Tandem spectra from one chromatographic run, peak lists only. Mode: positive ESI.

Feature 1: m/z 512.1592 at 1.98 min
Very strong, over 70%: 229.0857
Strong, 30 to 70%: 281.0782
Medium, 10 to 30%: 251.0688	259.0962	175.0406	230.0885	391.1390	208.0610
Weak, up to 10%: 252.0731	187.0410	299.0905	282.0801	209.0782	187.0756	251.1279	509.1783	167.0676	271.0922	235.0954	185.0755

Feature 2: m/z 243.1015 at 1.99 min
Very strong, over 70%: 189.0567	243.0993
Strong, 30 to 70%: 131.0497
Medium, 10 to 30%: 187.0390	190.0589	197.0577	132.0526
Weak, up to 10%: 185.0586	227.0733	159.0445	161.0593	175.0412	199.0800	143.0509	212.0713	128.0326	168.0641	225.0727	91.0584	141.0710	158.0842	169.0231	171.0424	152.0603	186.0324	233.0657	228.1032	182.0949	105.0323	120.0042	128.0595	158.0366	224.0726	230.0285	137.0244	190.8011

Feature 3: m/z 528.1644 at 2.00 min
Very strong, over 70%: 222.0766
Strong, 30 to 70%: 245.0815
Medium, 10 to 30%: 207.0524	528.1667	223.0802	525.2347
Weak, up to 10%: 526.2360	246.0864	229.0815	525.1529	188.0707	175.0384	203.0686	187.0397	247.0923	127.0384	145.0498	267.1011	441.1366

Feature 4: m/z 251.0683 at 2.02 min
Very strong, over 70%: 251.0675
Medium, 10 to 30%: 163.0732	175.1066	205.0872	206.0826	249.1168	115.0557	188.0397	188.0746	183.0786	192.0494	234.1160	177.0535	210.0891	175.0371	169.0630
Weak, up to 10%: 179.0733	203.1077	86.0955	167.0110	85.0235	105.0659	161.0560	165.1302	240.0627	137.0547	137.9886	138.9682	189.0538	212.0507	249.0234	119.0862	164.0486	215.1789	227.0709	158.0957

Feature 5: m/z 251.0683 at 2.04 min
Very strong, over 70%: 251.0703
Strong, 30 to 70%: 97.0300	105.0666	204.1013
Medium, 10 to 30%: 177.0487	175.0440	149.0262	157.0188	249.1127	204.0658	171.0632	151.0631	195.0699	127.0400	169.1021	209.0744	160.1191	176.1086	185.0561	163.0485	206.0704	84.0793	128.0587	162.1013	109.0291	225.0650	177.0227	194.0899	114.0647	147.1327	159.1146	170.9350	189.1298	233.1258	178.0525	211.1205

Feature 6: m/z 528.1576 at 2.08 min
Very strong, over 70%: 222.0762	245.0800
Medium, 10 to 30%: 528.1579	207.0540	203.0697	229.0861	223.0771	366.0970	246.0867	187.0379	175.0377	127.0387	407.1412	525.2307	247.0977
Weak, up to 10%: 217.0860	145.0488	526.2278	430.1809	227.0678	192.0649	267.0956	230.0900	145.1025	289.0495	176.0438	367.1047

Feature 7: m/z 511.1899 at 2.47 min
Very strong, over 70%: 508.1823	511.1907	242.1177
Strong, 30 to 70%: 188.0710	509.1848	260.1283
Medium, 10 to 30%: 243.1213	425.1418	281.0794	251.0691	210.0909	189.0724	261.1309	200.0706
Weak, up to 10%: 426.1467	493.1834	397.1622	212.0695	130.0657	158.0582	350.2911	464.1959	192.0836	493.1385	211.0920	467.2061	227.0926	212.1049	261.0851	213.0746

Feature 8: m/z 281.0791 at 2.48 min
Very strong, over 70%: 281.0804
Strong, 30 to 70%: 144.0819
Medium, 10 to 30%: 221.1180	121.0284	157.0722	98.9744	226.0876	245.0913	137.0611	149.0666	170.9999
Weak, up to 10%: 192.0031	264.0906	205.0883	137.0079	223.0653	120.0443	137.1276	192.1084	221.0747	141.0923	171.0429	185.0641	216.1126	263.0927	129.0679	203.0352	265.0782	119.0449	124.9922	175.0731	189.0544	237.0919	272.1091	106.0271	161.0925

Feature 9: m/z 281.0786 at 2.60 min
Very strong, over 70%: 281.0806
Medium, 10 to 30%: 203.0695	192.0822	224.0623	121.0280	182.0522	207.0623	273.1316
Weak, up to 10%: 126.9740	127.0326	234.0428	268.0623	210.1010	165.0718	261.0274	123.1206	161.1296	191.0196	121.0591	133.0979	263.0244	105.0738	147.0443	180.0799	234.9870	263.0475	149.0615	228.1008	268.1157	167.9923	197.0817	205.0869	209.0768	273.0536	216.1420	83.0487

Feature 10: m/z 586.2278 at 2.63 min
Very strong, over 70%: 586.2274
Strong, 30 to 70%: 380.1693	218.1175
Medium, 10 to 30%: 207.0648	381.1732	175.0388
Weak, up to 10%: 174.0905	219.1207	147.0437	200.1070	119.0480	208.0681

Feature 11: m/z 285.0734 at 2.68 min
Very strong, over 70%: 285.0759
Medium, 10 to 30%: 121.0271
Weak, up to 10%: 267.1572	172.0798	283.2297	243.0594	204.0640	185.0351	240.1428	156.0881	141.0484	283.1001	105.0210	242.1314	127.0322	159.0839	199.0497	245.0024	185.1019	123.0376	170.9969	258.0795	136.9909	188.0905	225.0970	253.0041	150.0606	182.0618	214.0462	243.1013	161.1262	183.0890	267.1047	224.9969	195.0995	199.1713

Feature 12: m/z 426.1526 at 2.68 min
Very strong, over 70%: 426.1534
Medium, 10 to 30%: 205.0852	265.1058
Weak, up to 10%: 247.0968	244.0989	266.1051	248.0989	183.0652	169.0670	159.1182	180.0733	203.0572	97.0278	406.1487	310.1411	181.0859	214.1297	184.0890	407.1517	161.1341	177.0690	197.0557	165.0656	131.0831	160.1172	226.0879	165.0532	262.1004	303.0652	424.2191	201.0510	207.0750	249.0845	197.0813	424.1416	167.0691

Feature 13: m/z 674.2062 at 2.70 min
Very strong, over 70%: 674.2053
Strong, 30 to 70%: 630.2198
Medium, 10 to 30%: 213.0902	349.1427	207.0665	631.2191
Weak, up to 10%: 588.2021	195.0788	455.1830	407.1187	245.0667	672.2601	672.2023	175.0379	413.2735	345.2426	512.2250	214.0907	413.2268	632.2305	350.1477	357.1429	225.1069	187.0420	369.1495	264.1011	371.1309	442.2048	85.0277	259.0971	671.2394	191.0634	327.1626	517.1794	224.1105	185.1006

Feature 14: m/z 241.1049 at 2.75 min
Very strong, over 70%: 241.1039
Weak, up to 10%: 189.0549	131.0487	201.0566	239.0856	98.9712	159.0442	173.0632	153.0699	218.0750	127.0552	157.0625	175.0390	164.0755	189.0264	196.9624	161.1315	111.0809	137.0628	150.1366	203.0629	115.0455	227.0709	85.0254	139.0740	171.0662	182.0685	187.0786	129.0685	187.0347	109.0512	143.0487	161.0890	159.0005	194.0706	195.1419

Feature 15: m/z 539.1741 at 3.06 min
Very strong, over 70%: 245.0821
Strong, 30 to 70%: 281.0782
Medium, 10 to 30%: 283.0600	246.0836	282.0840
Weak, up to 10%: 537.1673	275.0926	191.0336	224.1068	175.0388	261.0779	460.1201	407.1337	281.0431	160.0749	502.1378

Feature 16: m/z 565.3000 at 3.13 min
Very strong, over 70%: 427.2476	207.0674	445.2602	299.0911	428.2595
Strong, 30 to 70%: 191.0712	243.1004	121.0995	147.1184	189.1259	201.0898	207.1109	259.0963	195.1157	163.0367	367.2265	446.2626	185.0958	81.0712	256.1367	409.2411	209.1298	213.1619	189.0464	339.2308	365.2446	263.1815	410.2468	145.1017	383.2548	505.2393	309.1785	179.0724	141.0671	223.0950	318.0457

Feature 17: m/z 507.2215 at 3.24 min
Very strong, over 70%: 507.2187
Strong, 30 to 70%: 289.0513
Medium, 10 to 30%: 242.1166	281.0783	251.0693	463.2388	259.0974
Weak, up to 10%: 385.2029	130.0624	203.1801	499.2436	245.0625	243.1207	235.1195	110.0697	269.0832	443.2057	442.7080	171.1158	159.0886	188.0707	367.1955	290.0597	205.1039	133.0994	229.0862	231.0490	161.0595	249.0619	265.0878	201.1620	369.2022	491.2432	505.2541	451.7065	86.0951

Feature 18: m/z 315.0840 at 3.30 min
Very strong, over 70%: 315.0872
Strong, 30 to 70%: 107.0487	313.1426
Medium, 10 to 30%: 214.0797	168.0651	150.0577	97.0278	199.1048	234.1113	161.1340	193.0872	177.0537	95.0885	98.9753	116.9189	161.0995	285.1110
Weak, up to 10%: 213.0819	210.0682	134.0621	121.0676	184.0899	196.1044	242.1054	281.1281	200.0749	128.0401	228.1057	231.0466	257.0810	270.0728	103.0534	127.0388	187.1529	227.1083	231.0784

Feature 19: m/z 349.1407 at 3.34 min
Very strong, over 70%: 349.1420
Weak, up to 10%: 232.0801	231.0606	191.0699	288.1248	274.0690	190.0894	122.9740	285.0396	229.0875	241.1499	224.0542	120.0808	166.0856	171.0411	301.1218	157.0971	174.1080	245.0818	260.0613	121.0253	176.0495	227.1112	248.0488	110.9798	186.1045	244.0512	120.0443	133.0986	138.0599	138.0989	161.1248	166.0594	281.1242	333.1360	135.0641

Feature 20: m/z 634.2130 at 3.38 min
Very strong, over 70%: 224.1075
Strong, 30 to 70%: 242.1181	127.0389	631.2650
Medium, 10 to 30%: 105.0323	225.1114	207.0635	632.2621
Weak, up to 10%: 145.0482	106.0370	243.1209	365.2312	521.1680	251.1261	109.0281	209.1355	271.0819	589.2530	249.0596	187.0673	229.0896	119.0854	200.0708	215.0728	219.0598	234.0399	95.0483	393.0928	455.2513	403.1874	405.1211	587.2963	245.0904	291.0811

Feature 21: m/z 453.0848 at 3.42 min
Very strong, over 70%: 203.0706
Strong, 30 to 70%: 245.0810
Medium, 10 to 30%: 175.0384	204.0730	187.0394
Weak, up to 10%: 246.0847

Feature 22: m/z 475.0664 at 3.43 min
Very strong, over 70%: 475.0657
Medium, 10 to 30%: 229.0872	203.0691	267.0627	175.0383	251.0697	473.1414	472.1403	219.1399	310.1046	371.0533	230.0898	473.2137
Weak, up to 10%: 343.0584	313.1436	268.0662	243.1033	211.0781	367.1926	191.1422	245.1232	127.0372	230.9863	197.0993	187.0800	129.0727	185.0948	231.1012	249.1012	281.0887	311.1091	369.2072	213.1555	245.0735	310.0684	167.0824

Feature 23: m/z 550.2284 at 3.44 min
Very strong, over 70%: 244.1344
Strong, 30 to 70%: 188.0699
Medium, 10 to 30%: 245.1367
Weak, up to 10%: 189.0732	246.1356

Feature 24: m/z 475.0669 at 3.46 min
Very strong, over 70%: 475.0661
Strong, 30 to 70%: 229.0857	267.0630	459.2746	175.0376	136.0380
Medium, 10 to 30%: 231.1007	220.0980	473.2356	230.0869	187.0780	340.1187	203.0715	187.0393	313.1418	371.0682	376.1970	441.2674	251.0716
Weak, up to 10%: 171.1153	268.0672	119.0491	473.1531	176.0404	287.2019	344.1602	139.0748	107.0839	145.0483	413.1990	166.0799	263.0821	185.1302	146.1064	285.0767	389.0623

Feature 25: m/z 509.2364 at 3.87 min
Very strong, over 70%: 509.2357	283.0950
Medium, 10 to 30%: 289.0518	281.0782	251.0658
Weak, up to 10%: 161.1346	176.0700	203.1776	243.1009	284.0976	262.1389	188.0722	245.0609	507.2018	290.0522	127.0325	280.0950	226.1218	345.2050	244.1302	290.1191	230.0925	465.2462	159.0789

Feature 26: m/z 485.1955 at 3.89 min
Very strong, over 70%: 243.1017
Strong, 30 to 70%: 189.0547
Medium, 10 to 30%: 485.1945	259.0993	131.0485	244.1047
Weak, up to 10%: 190.0592	217.0852	283.0909	187.0377	159.0437	469.1699	197.0575	203.0698	229.0898

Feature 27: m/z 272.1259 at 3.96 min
Very strong, over 70%: 205.0517	272.1273
Medium, 10 to 30%: 177.0544	257.0817	117.0695
Weak, up to 10%: 214.0629	259.0526	183.0437	199.0378	233.0831	105.0329	210.0902	270.0883	257.1421	79.0516	214.0458	201.0899	219.1770	98.9751	159.0034	169.0690	172.0752	210.9456	227.0856	167.1427	190.0201	163.0362	173.1019	179.0867	242.1039	254.9896	120.0801	128.0590	243.0590	227.0402	269.1165

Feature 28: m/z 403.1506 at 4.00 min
Very strong, over 70%: 120.0441
Medium, 10 to 30%: 385.1420	121.0494	99.0438	309.0630	353.1529	395.1708	249.1287	401.1313	185.0968	140.0388	344.1967	83.0476	159.0453	176.0450	224.1072	256.0876	176.0736	213.0952	219.0159	224.1531	335.1944
Weak, up to 10%: 214.0866	264.1117	385.1929	148.0751	202.1746	327.1871	383.2287	393.1015	177.0070	191.0898	200.0229	394.2118	145.0599	228.0548

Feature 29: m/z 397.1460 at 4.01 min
Very strong, over 70%: 397.1464
Strong, 30 to 70%: 325.1274
Weak, up to 10%: 326.1366	325.0808	137.0581	330.0614	271.0665	167.0699	198.1302	289.1505	350.2122	107.0464	217.0897	395.2259	245.1087	337.2372	381.2363	237.1495	262.9977	362.1989	112.9911	95.0845	149.0663	256.0695	275.0879	297.1089	303.1498	141.0231	153.0570	176.0402	84.0470	131.0483	216.0663	378.1616	121.0612	135.0466

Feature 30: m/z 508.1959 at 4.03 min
Very strong, over 70%: 105.0343	249.0731
Strong, 30 to 70%: 121.0646	138.0901	508.1956
Medium, 10 to 30%: 371.1120	283.0951	281.0816	139.0987	228.1015	251.0663	106.0365	122.0611
Weak, up to 10%: 250.0729	97.0281	289.0554	127.0387	490.1890	353.0978	282.0837

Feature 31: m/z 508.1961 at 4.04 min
Very strong, over 70%: 249.0739
Strong, 30 to 70%: 105.0333
Medium, 10 to 30%: 138.0923	281.0780	121.0654	250.0784
Weak, up to 10%: 267.0801	508.2003	289.0541	251.0719	245.0846	299.0916	371.1107	231.0634	282.0801	106.0367

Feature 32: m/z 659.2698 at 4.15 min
Very strong, over 70%: 161.0588	613.1118	311.0082	659.2732
Strong, 30 to 70%: 599.2505	288.0847	147.0431	127.0402	197.0982	393.2059	476.2358	193.0871	455.2090	133.1006	205.0501	173.0911	437.1902	600.2609	555.2547	159.1143	273.1240	95.0115	329.0226	171.0822	171.1123	145.1007	614.1160	362.0521	419.1810	461.3290	409.1974	553.2282
Medium, 10 to 30%: 121.0635	175.1128	391.1850	395.1929

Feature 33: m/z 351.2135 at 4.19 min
Very strong, over 70%: 351.2155
Medium, 10 to 30%: 349.1442
Weak, up to 10%: 247.0845	275.0857	306.1259	231.0959	132.0451	349.1894	193.0858	331.1100	219.0903	252.0833	310.0645	334.1452	232.1141	145.0565	348.0345	187.0956	221.1159	223.0996	267.0399	130.0821	119.0836	280.7585	291.0802	294.1064	202.1214	83.0463	144.0441	204.0791	250.0585	277.0463	130.0673	182.0928	248.0786	197.0972

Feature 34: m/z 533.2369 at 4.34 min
Very strong, over 70%: 259.0980
Strong, 30 to 70%: 493.1887	411.2137	207.0658	533.2377	494.1722	260.1020	288.0903
Medium, 10 to 30%: 277.1770	199.1127	175.0708	258.0766	268.1377	391.2010	222.1380	367.1507	261.1260	291.0847	227.0714	229.0871	127.0406	474.2178	185.0952	248.1436	294.0748	367.1768	370.2105	432.2185	217.0425	147.0471	487.1770	371.2130	395.1823	438.1873	453.2642	490.2126

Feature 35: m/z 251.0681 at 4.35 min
Very strong, over 70%: 121.0637
Strong, 30 to 70%: 189.0904	113.0610
Medium, 10 to 30%: 105.0337	122.0682	173.0939	219.1109	238.0962	249.1096	121.0277	144.0614	233.1170	130.0820	169.0851	191.0925	188.8386	236.1117	128.0631	107.0476
Weak, up to 10%: 148.0472	181.0836	145.0664	134.0626	194.0440	201.0534	77.0379	202.0886	99.0390

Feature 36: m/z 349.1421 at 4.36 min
Very strong, over 70%: 349.1428
Medium, 10 to 30%: 278.1230	347.0843
Weak, up to 10%: 157.1039	141.0743	247.1073	306.1846	273.0671	234.0904	183.0409	194.0809	189.1269	163.0418	347.3043	123.0558	179.0719	187.0334	219.1736	237.1659	246.0803	344.0498	347.2247	260.1599	266.1579	312.2231	190.0522	228.0887	305.1517	310.1059	113.0410	161.0554	176.0750	343.2248	289.0989	209.1203	257.1891

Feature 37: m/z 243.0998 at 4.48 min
Very strong, over 70%: 243.1018
Strong, 30 to 70%: 189.0561	131.0485
Medium, 10 to 30%: 187.0387	190.0563	210.0685	200.0713
Weak, up to 10%: 159.0430	214.1223	226.1265	115.0558	229.0857	203.0651	201.0512	172.0338	187.0748	228.0985	213.0576	181.0813	188.0480	128.0609	150.0592	139.0557	146.0536	169.0947	201.0946	157.0562	209.0915	212.0462	224.1050	77.0382	143.0611	155.0491	226.2145	111.0432	168.0485

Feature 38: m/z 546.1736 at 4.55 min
Very strong, over 70%: 302.1001
Strong, 30 to 70%: 267.0630
Medium, 10 to 30%: 303.1033
Weak, up to 10%: 285.0730	268.0677

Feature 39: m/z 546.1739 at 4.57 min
Very strong, over 70%: 302.1012
Strong, 30 to 70%: 267.0636
Medium, 10 to 30%: 303.1045	301.1046
Weak, up to 10%: 268.0691	285.0759	245.0812

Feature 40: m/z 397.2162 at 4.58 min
Very strong, over 70%: 303.1388
Medium, 10 to 30%: 304.1411	173.0966	155.0854	197.0954	265.1579	397.2177
Weak, up to 10%: 158.0730	199.1118	145.0646	219.0798	237.1271	223.1117	289.1607	233.0940	275.1436	121.0641	157.0660	207.0803	129.0675

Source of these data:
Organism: Citrus sinensis
Acquired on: maXis 4G
Preparation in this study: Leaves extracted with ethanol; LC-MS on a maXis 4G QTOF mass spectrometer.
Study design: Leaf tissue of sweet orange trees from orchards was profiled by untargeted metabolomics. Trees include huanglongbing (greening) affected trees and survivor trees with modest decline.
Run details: material: leaf; method: maXis 4G LC-MS; extract: ethanol
Study: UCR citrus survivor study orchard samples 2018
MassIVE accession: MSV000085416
